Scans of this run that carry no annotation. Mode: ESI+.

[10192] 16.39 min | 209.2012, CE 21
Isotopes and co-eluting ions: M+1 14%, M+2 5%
strong (>30%): 209.2011
weak (<5%): 149.0233 167.0338

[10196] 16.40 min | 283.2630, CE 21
strong (>30%): 283.2629
medium (5-30%): 73.0483 102.1275 275.3214 215.1854 210.7815 52.9124

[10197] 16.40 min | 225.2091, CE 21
strong (>30%): 102.1277 100.1120
medium (5-30%): 88.1120 145.9600

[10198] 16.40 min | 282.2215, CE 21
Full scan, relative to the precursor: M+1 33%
strong (>30%): 282.2216
weak (<5%): 153.0443 273.2317 250.0511

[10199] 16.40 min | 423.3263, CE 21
strong (>30%): 423.3256
medium (5-30%): 152.1753 76.9799 375.8634
weak (<5%): 137.8592 79.9093

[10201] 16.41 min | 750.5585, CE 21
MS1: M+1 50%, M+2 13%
strong (>30%): 88.1120 750.5578
weak (<5%): 607.3911

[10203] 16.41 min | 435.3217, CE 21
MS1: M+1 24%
strong (>30%): 435.3246
medium (5-30%): 204.8889 301.0752 356.1635

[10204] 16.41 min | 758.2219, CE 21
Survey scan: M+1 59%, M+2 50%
strong (>30%): 758.2208
medium (5-30%): 299.0616 281.0509 355.0695 359.0281 503.1075 415.0362 429.0884 149.0447 341.0169 221.0844
weak (<5%): 239.0961 225.0424 697.8842

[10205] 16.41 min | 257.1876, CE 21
strong (>30%): 257.1876
weak (<5%): 195.0129 58.0826 177.1100 97.8930 163.9134 131.1543

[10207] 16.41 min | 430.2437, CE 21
strong (>30%): 158.9640 430.2430
medium (5-30%): 60.0808 64.9774 360.0303 98.9843 215.0151
weak (<5%): 58.8966

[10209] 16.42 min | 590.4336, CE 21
strong (>30%): 102.1276 590.4316
medium (5-30%): 545.1969 193.7956 153.0588 435.7488 271.8284 118.0143 231.2325 74.0726

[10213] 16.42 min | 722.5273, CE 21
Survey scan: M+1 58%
strong (>30%): 722.5262 663.4540 607.3918
medium (5-30%): 551.3288 495.2668
weak (<5%): 608.3856 454.3107 325.0518 302.9877 351.9044 305.0562

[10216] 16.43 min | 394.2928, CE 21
strong (>30%): 209.1171 150.0264 149.0236 71.0856 387.1347 254.8369 266.1767 267.3252 328.1122 214.7688

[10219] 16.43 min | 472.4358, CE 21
strong (>30%): 102.1278 86.9824 154.7309 453.5590 125.5548 74.5960 53.6705 142.3588 61.0972 159.7866 169.6736 83.3280 78.1758 68.9940

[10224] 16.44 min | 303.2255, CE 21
strong (>30%): 102.1277
medium (5-30%): 88.1123 162.9093 173.1622

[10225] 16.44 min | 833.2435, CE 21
strong (>30%): 172.1697 355.0692 356.0686 449.4288 657.3097 212.1641 164.8387 529.8890 494.3145

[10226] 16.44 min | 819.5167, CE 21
strong (>30%): 203.0854
medium (5-30%): 156.1749 577.3499 711.4398 89.9654 541.7134 665.1066 246.1294 282.8246

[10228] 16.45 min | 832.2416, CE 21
strong (>30%): 832.2385 355.0701
medium (5-30%): 299.0632 221.0842 170.1905 429.0879 281.0506 225.0442 216.7864 239.0940 621.5727 415.0383 546.8123 132.9078

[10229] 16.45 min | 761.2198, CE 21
strong (>30%): 761.2180 184.0737
medium (5-30%): 80.9480 352.8984 299.0592 240.7561 633.6677 356.0703 253.2535 743.2491 210.7527 272.0231 244.0789 152.1950

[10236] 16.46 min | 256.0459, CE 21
strong (>30%): 256.0460 194.0093
medium (5-30%): 125.1073

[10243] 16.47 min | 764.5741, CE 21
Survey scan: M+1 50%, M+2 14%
strong (>30%): 102.1276 764.5737
weak (<5%): 663.4538

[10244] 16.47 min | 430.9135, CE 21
strong (>30%): 158.9639
medium (5-30%): 430.9157 64.9775 60.0808
weak (<5%): 311.2944 213.0934 153.8676

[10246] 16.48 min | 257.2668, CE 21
strong (>30%): 257.2668
weak (<5%): 195.0126 196.0050 191.2186 127.8683 226.2399 115.0406 94.9152 174.0270

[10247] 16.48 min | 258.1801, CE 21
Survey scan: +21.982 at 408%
strong (>30%): 258.1791
medium (5-30%): 203.0851 196.0042
weak (<5%): 198.1860 128.0717 214.0946 59.9533

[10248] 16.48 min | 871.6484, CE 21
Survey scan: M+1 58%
strong (>30%): 209.2011
medium (5-30%): 469.0449 522.1379 106.9674 117.1068 694.6742 477.1878 323.0610 498.1241

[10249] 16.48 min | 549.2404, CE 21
strong (>30%): 413.2661 427.8528 480.3630 394.7399 284.9122 170.8743 160.9682 241.1727 162.0106

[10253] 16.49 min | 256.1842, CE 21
strong (>30%): 256.1840
weak (<5%): 194.0093 125.1073

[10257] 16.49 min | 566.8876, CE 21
strong (>30%): 311.3137 430.9136 282.2790 158.9640 328.3390 283.2825 309.3252 281.2952 327.3365 282.2979 299.3062 310.3299 152.9246 263.2986

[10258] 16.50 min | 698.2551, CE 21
strong (>30%): 698.2539 295.1022 239.0944 221.0840 369.1193
medium (5-30%): 545.0891 102.1277 196.8654 681.2219 395.4574 650.6103 83.0601 95.0052

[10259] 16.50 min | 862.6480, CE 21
strong (>30%): 200.2012 862.6569
medium (5-30%): 140.1429 410.8873 408.8141 106.8632 208.2235 464.4513

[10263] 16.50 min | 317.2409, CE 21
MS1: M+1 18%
strong (>30%): 102.1276
medium (5-30%): 68.8905 52.0394 191.9552 206.9381

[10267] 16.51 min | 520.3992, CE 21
strong (>30%): 92.9743 261.7946 420.0229 193.9521 230.1098 163.1241

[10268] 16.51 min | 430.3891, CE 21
strong (>30%): 158.9640
medium (5-30%): 64.9775 60.0807 430.3882 420.3975
weak (<5%): 318.2287

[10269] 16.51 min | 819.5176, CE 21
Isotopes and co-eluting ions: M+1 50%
strong (>30%): 633.4654 718.3372 510.9613 228.9887 460.3857 483.0635

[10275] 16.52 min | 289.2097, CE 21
strong (>30%): 88.1120
medium (5-30%): 66.6423 88.5860

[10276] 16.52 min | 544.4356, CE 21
strong (>30%): 227.0832 534.5731 464.0950 60.0163 146.0097 397.1180 489.1758 186.0109 70.9031

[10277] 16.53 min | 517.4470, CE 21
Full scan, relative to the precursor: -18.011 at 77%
strong (>30%): 102.1276 158.9636 323.2965 475.3983 188.7885 263.0055 382.7097 321.2043

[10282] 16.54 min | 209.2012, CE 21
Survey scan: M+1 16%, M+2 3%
strong (>30%): 209.2010
weak (<5%): 149.0233 167.0339

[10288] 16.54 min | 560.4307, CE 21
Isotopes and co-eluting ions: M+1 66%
strong (>30%): 170.1540 158.9636 105.0780 185.0358 318.9996 187.7779 178.9634 467.0467

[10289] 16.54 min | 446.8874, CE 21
strong (>30%): 174.9379 96.0326 181.8308 149.0227 427.3846 445.3625 283.3531 83.8934

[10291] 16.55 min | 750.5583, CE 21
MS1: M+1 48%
strong (>30%): 88.1120 750.5582
weak (<5%): 663.4539 607.3888

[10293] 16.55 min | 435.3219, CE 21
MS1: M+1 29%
strong (>30%): 435.3253
medium (5-30%): 265.9008 53.0675 102.9784 201.1116

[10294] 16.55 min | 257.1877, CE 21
strong (>30%): 257.1877
weak (<5%): 195.0127 196.0051 226.0764 123.0029 63.9547 64.0188

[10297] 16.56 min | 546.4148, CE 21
strong (>30%): 156.1384 321.0603
medium (5-30%): 58.9977

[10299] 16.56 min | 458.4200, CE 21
strong (>30%): 110.8336 58.2846 52.9246 374.7663 89.8338 58.6475 74.4405 115.1644

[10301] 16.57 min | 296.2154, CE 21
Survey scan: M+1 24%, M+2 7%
strong (>30%): 296.2155 207.1856
medium (5-30%): 125.1073
weak (<5%): 239.1581 83.0857

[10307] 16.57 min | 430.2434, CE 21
strong (>30%): 158.9639 430.2427
medium (5-30%): 60.0808 64.9775 87.0453 87.0899 72.9146 357.6775
weak (<5%): 318.8295 251.0155

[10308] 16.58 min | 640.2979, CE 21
strong (>30%): 102.1277
medium (5-30%): 202.0655 368.3085 89.4512 203.4451 115.4523 229.4025 120.6802 204.6377 100.5517

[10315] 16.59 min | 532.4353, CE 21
strong (>30%): 142.1226
medium (5-30%): 139.8920 95.0404 92.1265 114.8751 266.7634 191.1472

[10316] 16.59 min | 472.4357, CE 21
strong (>30%): 102.1277 178.9933 173.9478 56.9290 155.9572 62.9355

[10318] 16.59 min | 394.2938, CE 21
strong (>30%): 209.1174 150.0272 151.0277 394.2984 300.2213 175.9379 149.0640

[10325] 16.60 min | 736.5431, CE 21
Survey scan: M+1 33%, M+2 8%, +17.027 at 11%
strong (>30%): 736.5419
medium (5-30%): 663.4562 607.3895 551.3271
weak (<5%): 100.0001 157.0894

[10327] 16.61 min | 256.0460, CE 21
strong (>30%): 256.0460 194.0093
medium (5-30%): 125.1073

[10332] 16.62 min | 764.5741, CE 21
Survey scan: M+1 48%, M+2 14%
strong (>30%): 102.1276 764.5737
weak (<5%): 663.4540

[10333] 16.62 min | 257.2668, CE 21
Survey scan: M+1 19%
strong (>30%): 257.2669
weak (<5%): 195.0128 196.0050 64.0100 167.9150 225.1792 118.0252 52.9306

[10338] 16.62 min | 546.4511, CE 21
strong (>30%): 156.1385 283.2744 256.7591 115.8893 78.9820

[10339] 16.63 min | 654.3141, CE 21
strong (>30%): 88.1120
medium (5-30%): 336.1102 376.9447 465.3498 299.8407 338.9036 394.4006 389.3435

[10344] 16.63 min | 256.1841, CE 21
strong (>30%): 256.1840
weak (<5%): 194.0092

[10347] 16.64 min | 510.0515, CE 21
strong (>30%): 223.0641 110.8632 84.0305 225.1670 192.0844 102.1276 82.9249 75.9206 170.8192 129.8912 268.3374

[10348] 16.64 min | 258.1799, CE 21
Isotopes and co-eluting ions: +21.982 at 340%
strong (>30%): 258.1790
medium (5-30%): 196.0052
weak (<5%): 68.9354 131.0415 63.9534

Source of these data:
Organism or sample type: Homo sapiens; human cytomegalovirus
Acquired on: Thermo Orbitrap Exploris 240
Run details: method: positive mode, reversed phase C18; strain: primary human foreskin fibroblasts (HFF); treatment: HCMV infection with phosphonoacetic acid; time: 72 hours post infection; dose: 100 ug/mL; material: cultured primary fibroblast cells
Study: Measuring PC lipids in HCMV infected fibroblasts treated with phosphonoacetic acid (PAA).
